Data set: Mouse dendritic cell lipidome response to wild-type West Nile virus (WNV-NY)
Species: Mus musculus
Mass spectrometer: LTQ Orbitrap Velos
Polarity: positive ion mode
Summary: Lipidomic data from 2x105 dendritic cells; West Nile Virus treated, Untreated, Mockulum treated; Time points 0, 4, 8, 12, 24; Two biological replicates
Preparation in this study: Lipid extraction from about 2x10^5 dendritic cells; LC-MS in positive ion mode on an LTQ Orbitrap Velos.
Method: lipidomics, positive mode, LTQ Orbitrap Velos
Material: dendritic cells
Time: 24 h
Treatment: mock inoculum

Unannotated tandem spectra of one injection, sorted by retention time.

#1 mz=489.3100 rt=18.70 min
433.208	100
432.254	29
377.133	14
376.128	8

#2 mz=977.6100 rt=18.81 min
489.284	100
488.361	73
377.206	59
490.326	58
432.240	52
376.176	45
433.264	37
491.310	29
487.333	28
921.525	28

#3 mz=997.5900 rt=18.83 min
510.263	100
509.263	61
511.267	57

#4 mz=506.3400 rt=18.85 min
377.182	100
433.246	84
376.179	53
489.310	36
432.239	32
375.169	19
431.225	11
487.296	10
319.095	10
183.908	10

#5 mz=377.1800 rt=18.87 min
321.119	100
265.055	61
264.053	49
377.182	38
320.116	38
263.050	16
319.113	3

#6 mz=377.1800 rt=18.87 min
320.095	100
321.075	34
319.142	23

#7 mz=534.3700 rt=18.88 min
433.245	100
377.182	98
376.180	90
432.243	60
489.309	41
375.173	30
488.306	6
320.119	5
534.366	5
431.232	4

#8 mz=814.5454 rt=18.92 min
487.160	100
184.126	41
490.254	39
489.282	36
797.321	29
328.181	20
375.225	19
279.306	10
779.872	9
658.612	9

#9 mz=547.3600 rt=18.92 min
375.159	100
431.231	61
432.244	55
481.967	36
376.176	34
321.888	33
522.233	32
305.141	30
346.659	28
405.726	27

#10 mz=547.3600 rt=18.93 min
487.267	100
488.273	45
431.384	4
432.254	4
491.206	3
529.237	3

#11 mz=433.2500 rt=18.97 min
245.000	100
98.985	78
377.183	66
147.119	64
377.096	62
321.032	32
321.118	18
431.217	18
375.155	17
376.176	13

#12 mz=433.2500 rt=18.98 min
377.179	100
376.180	23
320.940	19
322.969	10
279.041	5
245.065	4
223.047	3

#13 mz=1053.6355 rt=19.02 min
995.654	100
509.330	91
1036.769	70
567.269	48
969.631	40
997.587	31
1044.309	23
991.512	19
1010.678	19
517.522	16

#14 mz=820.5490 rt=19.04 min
375.176	100
431.240	56
280.267	14
487.302	11
263.240	8
319.115	6
245.228	4

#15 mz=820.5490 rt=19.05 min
334.210	100
487.276	95
280.227	41
431.247	28
375.164	18
263.179	9
316.313	9
245.231	6
487.885	4

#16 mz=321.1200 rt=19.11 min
321.119	100
265.055	93
264.053	35
263.050	3

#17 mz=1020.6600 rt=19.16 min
533.228	100
531.402	82
964.531	82
532.259	67
534.185	63
512.292	45
534.786	31

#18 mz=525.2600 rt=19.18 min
469.158	100
507.336	66
481.320	37
470.067	23
508.292	18
506.499	14
464.421	10
397.044	9
453.549	9
468.365	9

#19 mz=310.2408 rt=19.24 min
237.080	100
181.041	39
293.296	29
292.217	26
255.830	4

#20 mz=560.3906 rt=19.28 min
487.300	100
431.232	16
543.261	14

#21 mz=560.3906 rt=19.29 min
487.322	100
431.189	14
543.416	11

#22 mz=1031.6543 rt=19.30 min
975.452	100
919.388	27
934.909	6
402.096	5
890.543	5
945.351	5
935.013	5
128.927	5
233.250	5
528.102	5

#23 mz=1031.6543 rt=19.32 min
975.474	100
976.526	22
919.526	10
974.492	9
1014.705	5
529.236	5
1013.576	4

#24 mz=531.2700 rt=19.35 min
487.301	100
431.184	30

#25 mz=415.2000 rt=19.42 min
359.184	100
281.182	30
303.049	16
397.417	15

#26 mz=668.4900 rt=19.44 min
650.649	100
182.232	92
668.498	83
553.641	43
563.434	39
613.275	34
627.814	32
557.299	30
652.628	29
431.343	28

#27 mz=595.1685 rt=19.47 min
539.136	100
565.181	59
335.182	36
483.074	20
279.116	15
389.014	10
509.111	9
271.186	9
407.081	8
215.120	5

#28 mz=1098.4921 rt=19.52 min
1055.615	100
1081.578	69
612.197	38
1080.553	32
531.265	30
971.723	30
1042.601	23
488.373	22
1038.565	20
928.225	20

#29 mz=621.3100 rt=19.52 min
621.317	100
509.191	32
335.181	19
271.209	17
279.117	15
433.159	9
453.128	8
215.145	8
565.254	7
223.054	6

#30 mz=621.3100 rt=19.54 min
565.220	100
509.183	39
335.153	17
271.183	14
433.180	11
241.161	7
279.086	6
453.099	4
215.127	4
565.883	3
